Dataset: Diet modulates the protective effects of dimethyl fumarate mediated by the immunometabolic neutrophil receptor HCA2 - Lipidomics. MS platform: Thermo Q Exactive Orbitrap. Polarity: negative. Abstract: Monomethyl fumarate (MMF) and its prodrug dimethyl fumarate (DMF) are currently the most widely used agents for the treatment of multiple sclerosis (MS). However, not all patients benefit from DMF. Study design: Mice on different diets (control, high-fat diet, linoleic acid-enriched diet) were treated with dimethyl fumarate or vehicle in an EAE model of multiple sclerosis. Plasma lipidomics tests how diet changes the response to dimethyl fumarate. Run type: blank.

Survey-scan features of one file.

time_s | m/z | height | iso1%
2017 | 1212.992 | 2.0e4 | -
2017 | 908.860 | 2.0e4 | -
2017 | 1128.750 | 2.0e4 | -
2017 | 636.761 | 1.8e4 | -
2019 | 624.804 | 5.6e4 | -
2019 | 556.817 | 3.8e4 | -
2019 | 599.881 | 3.2e4 | -
2019 | 721.841 | 2.6e4 | -
2019 | 1296.803 | 2.6e4 | -
2019 | 1123.774 | 2.5e4 | -
2019 | 959.711 | 2.5e4 | -
2019 | 1173.800 | 2.4e4 | -
2019 | 828.767 | 2.1e4 | -
2019 | 662.382 | 1.8e4 | -
2019 | 1267.053 | 1.7e4 | -
2019 | 379.156 | 1.7e4 | -
2019 | 812.568 | 1.7e4 | -
2020 | 743.492 | 5.6e4 | -
2020 | 690.449 | 5.3e4 | 65
2020 | 762.489 | 4.8e4 | 44
2020 | 817.557 | 3.4e4 | -
2020 | 1105.812 | 3.1e4 | -
2020 | 479.803 | 2.5e4 | -
2020 | 780.492 | 2.5e4 | -
2020 | 1266.984 | 2.4e4 | -
2020 | 964.743 | 2.4e4 | -
2020 | 772.885 | 2.2e4 | -
2020 | 938.708 | 2.1e4 | -
2020 | 786.751 | 2.1e4 | -
2020 | 896.755 | 1.9e4 | -
2020 | 682.858 | 1.8e4 | -
2020 | 448.909 | 1.7e4 | -
2021 | 746.512 | 3.1e4 | -
2021 | 900.648 | 2.7e4 | -
2021 | 723.434 | 2.5e4 | -
2021 | 888.599 | 2.4e4 | -
2021 | 1239.021 | 2.4e4 | -
2021 | 582.788 | 2.3e4 | -
2021 | 410.813 | 1.9e4 | -
2021 | 621.828 | 1.9e4 | -
